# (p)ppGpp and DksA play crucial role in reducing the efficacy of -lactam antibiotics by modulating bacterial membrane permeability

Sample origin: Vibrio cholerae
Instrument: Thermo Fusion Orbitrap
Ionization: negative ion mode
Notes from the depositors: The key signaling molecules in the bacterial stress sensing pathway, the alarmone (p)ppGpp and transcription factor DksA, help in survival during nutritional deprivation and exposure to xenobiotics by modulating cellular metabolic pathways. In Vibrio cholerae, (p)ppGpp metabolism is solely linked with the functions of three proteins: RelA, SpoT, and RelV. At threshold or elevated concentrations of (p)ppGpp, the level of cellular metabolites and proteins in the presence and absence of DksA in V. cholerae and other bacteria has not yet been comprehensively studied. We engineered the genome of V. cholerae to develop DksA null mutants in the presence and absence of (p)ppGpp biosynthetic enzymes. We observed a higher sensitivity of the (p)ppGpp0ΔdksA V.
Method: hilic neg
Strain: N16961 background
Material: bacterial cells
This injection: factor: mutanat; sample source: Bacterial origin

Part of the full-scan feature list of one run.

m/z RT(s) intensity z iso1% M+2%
243.1351 180 1.5e4 - - -
244.1304 180 1.5e4 - - -
282.2521 180 1.4e4 - - -
111.0086 180 1.3e4 - - -
158.0458 180 1.3e4 - - -
248.0777 180 1.3e4 - - -
175.0724 180 1.2e4 - - -
165.0322 180 1.0e4 - - -
112.9878 180 8.3e3 - - -
252.9703 180 7.3e3 - - -
199.1704 182 4.1e4 - - -
103.0035 182 2.2e4 - - -
264.0880 182 2.1e4 - - -
137.8917 182 1.8e4 - - -
323.0887 182 1.6e4 - - -
178.9518 182 1.2e4 - - -
169.0618 182 1.1e4 - - -
159.0298 182 1.1e4 - - -
358.1985 182 9.0e3 - - -
141.0556 182 7.9e3 - - -
162.0421 182 6.7e3 - - -
208.9858 184 5.7e4 - - -
185.0568 184 4.0e4 - - -
228.2051 184 3.5e4 - - -
98.9667 184 3.3e4 - - -
241.2174 184 3.1e4 - - -
152.0352 184 3.1e4 - - -
141.9236 184 2.8e4 - - -
282.9185 184 2.8e4 - - -
297.1532 184 2.7e4 - - -
359.7160 184 1.6e4 - - -
356.2193 184 1.4e4 - - -
165.0406 184 1.4e4 - - -
185.0455 184 1.2e4 - - -
392.1830 184 1.1e4 - - -
136.8928 184 1.0e4 - - -
179.0560 184 9.6e3 - - -
209.0125 184 9.6e3 - - -
372.2142 184 9.2e3 - - -
96.0089 184 8.8e3 - - -
126.0171 184 8.7e3 - - -
293.8781 184 8.4e3 - - -
435.1523 184 8.0e3 - - -
211.8507 184 6.3e3 - - -
242.9854 186 3.0e4 - - -
213.9850 186 2.5e4 - - -
329.1527 186 2.4e4 - - -
205.1598 186 2.3e4 - - -
257.0893 186 2.2e4 - - -
137.9178 186 2.1e4 - - -
486.5540 186 1.9e4 - - -
162.9398 186 1.9e4 - - -
191.1077 186 1.7e4 - - -
135.9708 186 1.6e4 - - -
166.0509 186 1.5e4 - - -
207.0510 186 1.5e4 - - -
375.1312 186 1.4e4 - - -
248.0445 186 1.3e4 - - -
357.7188 186 1.1e4 - - -
99.0450 186 1.0e4 - - -
361.7133 186 9.7e3 - - -
255.0889 186 9.6e3 - - -
507.5813 186 9.4e3 - - -
173.0042 186 8.3e3 - - -
331.1499 186 7.9e3 - - -
212.0751 186 7.3e3 - - -
124.0402 186 7.0e3 - - -
293.1760 187 5.8e4 1 24 -
336.6916 187 5.4e4 - - -
318.7202 187 5.0e4 - - -
480.5622 187 4.8e4 - - -
247.1705 187 4.2e4 - - -
135.0311 187 4.0e4 - - -
146.0125 187 3.1e4 - - -
230.1035 187 2.8e4 - - -
222.9681 187 2.7e4 - - -
166.9837 187 1.9e4 - - -
269.2488 187 1.8e4 - - -
96.9219 187 1.7e4 - - -
117.9285 187 1.6e4 - - -
320.0850 187 1.5e4 - - -
268.0711 187 1.4e4 - - -
212.0929 187 1.1e4 - - -
295.8752 187 1.1e4 - - -
509.5785 187 9.7e3 - - -
215.0328 187 9.7e3 - - -
233.0781 187 8.2e3 - - -
83.0500 187 7.3e3 - - -
229.0299 187 5.7e3 - - -
482.5594 189 6.0e4 - - -
220.9710 189 5.8e4 - - -
202.0723 189 4.9e4 - - -
339.2001 189 4.4e4 - - -
484.5567 189 4.1e4 - - -
314.7260 189 3.9e4 - - -
556.4921 189 3.9e4 - - -
242.7903 189 3.8e4 - - -
392.6528 189 3.3e4 - - -
466.5853 189 3.3e4 - - -
404.6324 189 3.0e4 - - -
540.5181 189 3.0e4 - - -
389.2911 189 3.0e4 - - -
265.1481 189 2.9e4 - - -
719.4877 189 2.9e4 - - -
704.3574 189 2.7e4 - - -
688.3834 189 2.4e4 - - -
478.5650 189 2.2e4 - - -
394.6501 189 1.8e4 - - -
244.7875 189 1.8e4 - - -
988.1086 189 1.6e4 - - -
780.2871 189 1.6e4 - - -
257.0436 189 1.5e4 - - -
745.5027 189 1.5e4 - - -
702.3602 189 1.4e4 - - -
672.4094 189 1.3e4 - - -
676.4040 189 1.3e4 - - -
766.3107 189 1.2e4 - - -
598.4768 189 1.2e4 - - -
448.6141 189 1.2e4 - - -
244.9825 189 1.1e4 - - -
148.0096 189 9.9e3 - - -
374.6816 189 9.7e3 - - -
202.9604 189 9.7e3 - - -
784.2818 189 8.6e3 - - -
72.9429 189 7.2e3 - - -
114.9339 189 7.1e3 - - -
396.6474 189 6.5e3 - - -
700.3634 189 5.5e3 - - -
332.0593 189 5.0e3 - - -
410.6242 191 3.6e4 - - -
558.4894 191 3.5e4 - - -
706.3546 191 3.2e4 - - -
554.4948 191 3.2e4 - - -
542.5153 191 3.0e4 - - -
464.5879 191 3.0e4 - - -
630.4247 191 2.8e4 - - -
690.3807 191 2.5e4 - - -
612.4536 191 2.5e4 - - -
468.5827 191 2.3e4 - - -
616.4480 191 2.3e4 - - -
121.9439 191 2.2e4 - - -
560.4866 191 1.9e4 - - -
634.4193 191 1.9e4 - - -
417.2510 191 1.8e4 - - -
628.4275 191 1.5e4 - - -
618.4453 191 1.4e4 - - -
544.5127 191 1.4e4 - - -
686.3863 191 1.4e4 - - -
674.4065 191 1.4e4 - - -
524.5440 191 1.4e4 - - -
972.1346 191 1.2e4 - - -
164.8379 191 1.2e4 - - -
417.3224 191 1.1e4 - - -
552.4976 191 1.1e4 - - -
970.1378 191 1.0e4 - - -
302.7462 191 1.0e4 - - -
600.4742 191 1.0e4 - - -
450.6113 191 1.0e4 - - -
450.9156 191 8.4e3 - - -
536.5235 191 8.3e3 - - -
376.6787 191 7.8e3 - - -
636.4166 191 7.6e3 - - -
596.4800 191 6.9e3 - - -
746.3425 191 6.8e3 - - -
488.5515 191 6.8e3 - - -
300.0857 191 6.8e3 - - -
221.9706 191 6.4e3 - - -
546.5103 191 6.3e3 - - -
610.4565 191 6.1e3 - - -
226.8164 191 6.1e3 - - -
585.5085 191 5.3e3 - - -
770.3046 191 5.3e3 - - -
325.0323 191 4.8e3 - - -
162.8422 193 3.5e4 - - -
390.6555 193 3.3e4 - - -
330.0694 193 2.9e4 - - -
614.4507 193 2.4e4 - - -
538.5207 193 2.4e4 - - -
146.9658 193 2.4e4 - - -
708.3520 193 2.1e4 - - -
692.3779 193 1.8e4 - - -
134.9433 193 1.7e4 - - -
986.1113 193 1.5e4 - - -
990.1057 193 1.5e4 - - -
762.3162 193 1.4e4 - - -
376.9829 193 1.3e4 - - -
412.6216 193 1.3e4 - - -
710.3493 193 1.3e4 - - -
462.5907 193 1.3e4 - - -
694.3751 193 1.2e4 - - -
338.6889 193 1.2e4 - - -
99.9256 193 1.2e4 - - -
778.2901 193 1.1e4 - - -
992.1031 193 1.1e4 - - -
452.9128 193 1.0e4 - - -
298.7520 193 1.0e4 - - -
522.5467 193 9.5e3 - - -
984.1142 193 8.4e3 - - -
139.9754 193 7.9e3 - - -
452.6089 193 7.6e3 - - -
